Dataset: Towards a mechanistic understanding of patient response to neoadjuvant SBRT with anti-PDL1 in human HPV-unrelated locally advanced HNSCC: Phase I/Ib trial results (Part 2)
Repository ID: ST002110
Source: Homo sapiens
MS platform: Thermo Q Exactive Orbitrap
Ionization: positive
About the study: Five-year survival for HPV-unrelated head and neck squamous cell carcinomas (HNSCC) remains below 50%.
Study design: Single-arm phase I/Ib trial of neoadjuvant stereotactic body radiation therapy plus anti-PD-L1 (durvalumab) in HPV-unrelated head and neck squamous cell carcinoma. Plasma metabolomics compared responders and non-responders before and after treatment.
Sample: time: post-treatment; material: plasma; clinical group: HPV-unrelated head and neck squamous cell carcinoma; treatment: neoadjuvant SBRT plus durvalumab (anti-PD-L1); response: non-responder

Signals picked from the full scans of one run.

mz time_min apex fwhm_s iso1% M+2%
464.872 0.61 5.2e5 1 - -
180.044 0.61 5.0e5 3 - -
152.947 0.61 2.8e6 2 - -
350.892 0.61 2.3e6 2 - -
282.904 0.61 2.1e6 2 - -
418.879 0.61 1.7e6 2 - -
334.914 0.61 1.3e6 1 15 14
402.902 0.61 1.1e6 2 - -
323.931 0.61 1.0e6 2 - -
470.889 0.61 7.4e5 1 - -
480.849 0.61 5.5e5 1 - -
288.921 0.62 1.3e7 2 5 2
220.934 0.62 1.1e7 2 3 -
111.039 0.62 1.0e7 4 - -
122.547 0.62 1.0e7 3 - -
193.974 0.62 3.0e6 2 - -
272.944 0.62 2.8e6 2 14 16
204.957 0.62 1.8e6 2 - -
340.931 0.62 1.5e6 2 16 13
408.919 0.62 1.4e6 2 18 15
486.866 0.62 1.3e6 1 - -
554.854 0.62 1.2e6 1 - -
622.842 0.62 8.7e5 1 - -
111.541 0.62 8.4e5 4 - -
476.906 0.62 7.8e5 2 20 14
170.958 0.62 7.3e5 2 - -
690.829 0.62 6.8e5 2 - -
538.876 0.62 5.6e5 1 - -
758.816 0.62 5.1e5 1 - -
356.909 0.62 5.0e6 2 6 -
424.896 0.62 4.9e6 2 7 -
492.883 0.62 3.0e6 2 9 -
560.871 0.62 2.5e6 2 - -
185.115 0.62 2.2e6 4 8 -
628.858 0.62 2.0e6 2 - -
696.846 0.62 1.8e6 2 - -
544.893 0.62 6.0e5 2 - -
764.833 0.63 1.4e6 2 - -
123.049 0.63 1.1e6 3 - -
832.821 0.63 9.4e5 2 - -
665.860 0.63 6.9e5 1 - -
900.808 0.63 6.7e5 2 - -
631.867 0.63 5.9e5 1 - -
699.854 0.63 5.8e5 2 - -
733.848 0.63 5.3e5 1 - -
801.835 0.63 5.1e5 2 - -
156.077 0.63 2.2e6 4 7 -
170.092 0.63 1.3e6 4 9 -
872.831 0.63 7.2e5 1 - -
313.035 0.63 5.2e5 2 - -
226.951 0.64 1.5e8 2 3 1
158.964 0.64 3.9e7 2 2 1
362.926 0.64 2.9e7 2 5 2
430.913 0.64 2.7e7 2 6 2
498.900 0.64 1.7e7 2 7 3
566.888 0.64 1.3e7 2 10 3
294.938 0.64 1.3e7 2 5 2
634.875 0.64 1.1e7 2 9 3
702.862 0.64 1.0e7 2 11 4
770.850 0.64 7.0e6 2 12 4
838.837 0.64 5.3e6 2 16 -
906.825 0.64 3.2e6 2 17 -
668.869 0.64 1.9e6 2 - -
191.076 0.64 1.8e6 3 - -
736.856 0.64 1.7e6 1 - -
378.900 0.64 1.7e6 2 - -
189.160 0.64 1.7e6 2 9 -
161.128 0.64 1.5e6 2 - -
446.887 0.64 1.5e6 2 - -
175.119 0.64 1.4e6 2 - -
600.881 0.64 1.4e6 1 - -
974.812 0.64 1.3e6 1 - -
804.844 0.64 1.2e6 1 - -
177.061 0.64 1.2e6 3 - -
169.095 0.64 1.1e6 2 - -
514.874 0.64 1.0e6 2 - -
178.059 0.64 8.5e5 3 - -
327.051 0.64 7.7e5 2 - -
582.862 0.64 7.6e5 2 - -
301.140 0.64 6.8e5 4 19 -
155.079 0.64 6.6e5 2 - -
650.849 0.64 6.6e5 2 - -
718.836 0.64 5.9e5 2 - -
940.820 0.64 5.5e5 1 - -
270.977 0.64 5.5e5 3 - -
676.856 0.64 5.4e5 1 - -
703.364 0.64 4.9e5 1 - -
90.977 0.64 8.5e7 2 1 -
242.925 0.64 7.6e6 2 4 6
556.859 0.64 3.5e6 1 - -
624.846 0.64 3.2e6 1 - -
692.834 0.64 2.7e6 1 - -
760.821 0.64 2.1e6 1 16 -
132.003 0.64 1.3e6 2 - -
310.912 0.64 1.1e6 2 - -
106.950 0.64 1.0e6 2 - -
626.843 0.64 9.7e5 1 - -
174.938 0.64 9.1e5 2 - -
200.040 0.64 9.0e5 3 - -
135.003 0.64 8.1e5 3 - -
629.861 0.64 6.0e5 1 - -
663.855 0.64 5.8e5 1 - -
232.917 0.64 5.4e5 1 - -
300.904 0.64 5.3e5 1 - -
216.922 0.65 3.5e7 1 - -
218.920 0.65 1.2e7 1 - -
352.897 0.65 8.8e6 1 - -
420.884 0.65 7.3e6 1 - -
488.871 0.65 4.9e6 1 - -
284.910 0.65 3.1e6 1 - -
232.896 0.65 2.7e6 1 - -
354.894 0.65 2.6e6 1 - -
422.881 0.65 2.1e6 1 - -
490.868 0.65 1.4e6 1 - -
280.092 0.65 9.1e5 1 - -
206.894 0.65 6.5e6 1 - -
208.891 0.65 4.2e6 1 - -
148.935 0.65 2.5e6 1 - -
264.852 0.65 1.9e6 1 - -
134.019 0.65 1.2e6 1 - -
150.014 0.65 8.3e5 2 - -
268.846 0.65 5.4e5 1 - -
104.107 0.66 3.2e7 1 5 -
80.948 0.66 2.8e7 2 - -
90.055 0.66 1.2e7 2 3 -
82.945 0.66 9.9e6 2 - -
191.040 0.66 6.7e6 2 4 -
169.058 0.66 4.4e6 2 5 -
136.048 0.66 4.1e6 1 - -
225.034 0.66 2.1e6 1 - -
266.849 0.66 2.0e6 1 - -
219.026 0.66 2.0e6 2 5 7
164.029 0.66 1.6e6 2 - -
140.068 0.66 1.6e6 1 - -
96.922 0.66 1.6e6 2 - -
169.986 0.66 1.4e6 2 - -
324.808 0.66 1.1e6 1 - -
322.811 0.66 9.5e5 1 - -
248.998 0.66 8.1e5 2 - -
148.004 0.66 7.9e5 2 - -
328.998 0.66 6.3e5 1 - -
151.048 0.66 6.1e5 2 - -
98.919 0.66 4.9e5 2 - -
162.112 0.67 1.8e8 1 8 -
203.052 0.67 9.0e7 2 7 1
114.066 0.67 4.0e7 1 4 -
76.076 0.67 1.0e7 2 - -
147.076 0.67 9.9e6 2 5 -
383.115 0.67 9.6e6 2 14 -
256.820 0.67 8.0e6 1 - -
130.050 0.67 7.0e6 3 - -
254.823 0.67 6.1e6 1 - -
196.865 0.67 5.7e6 1 - -
198.862 0.67 5.0e6 1 - -
138.906 0.67 4.9e6 2 - -
148.060 0.67 4.4e6 3 - -
244.079 0.67 3.7e6 2 9 -
258.817 0.67 3.6e6 1 - -
140.903 0.67 3.4e6 1 - -
376.928 0.67 3.1e6 1 - -
227.125 0.67 3.0e6 1 - -
164.930 0.67 2.9e6 3 - -
120.065 0.67 2.8e6 1 - -
314.779 0.67 2.8e6 1 - -
372.737 0.67 2.3e6 1 - -
494.842 0.67 2.1e6 2 - -
374.735 0.67 1.8e6 1 - -
316.776 0.67 1.8e6 1 - -
312.782 0.67 1.6e6 1 - -
192.024 0.67 1.6e6 1 - -
214.006 0.67 1.5e6 1 - -
200.859 0.67 1.4e6 1 - -
370.740 0.67 1.3e6 1 - -
176.103 0.67 9.7e5 2 - -
271.964 0.67 8.9e5 1 - -
552.800 0.67 8.0e5 2 - -
198.085 0.67 7.9e5 1 - -
260.814 0.67 7.1e5 1 - -
306.957 0.67 6.8e5 1 - -
159.076 0.67 6.4e5 1 - -
222.888 0.67 6.3e5 2 - -
163.110 0.67 6.0e5 1 - -
241.031 0.67 6.0e5 3 - -
102.055 0.67 5.6e5 3 - -
272.794 0.67 5.2e5 1 - -
106.050 0.67 5.1e5 3 - -
142.901 0.67 5.0e5 1 - -
170.042 0.67 4.8e5 1 - -
132.077 0.67 2.1e7 2 4 1
129.066 0.67 7.2e6 1 5 -
74.060 0.67 6.7e6 1 - -
318.969 0.67 4.9e6 1 - -
261.011 0.67 4.5e6 1 - -
146.117 0.67 3.5e6 1 - -
80.049 0.67 3.0e6 2 6 -
320.966 0.67 3.0e6 1 - -
193.155 0.67 2.5e6 1 - -
74.096 0.67 2.3e6 1 - -
142.948 0.67 1.8e6 2 - -
198.097 0.67 1.5e6 1 - -
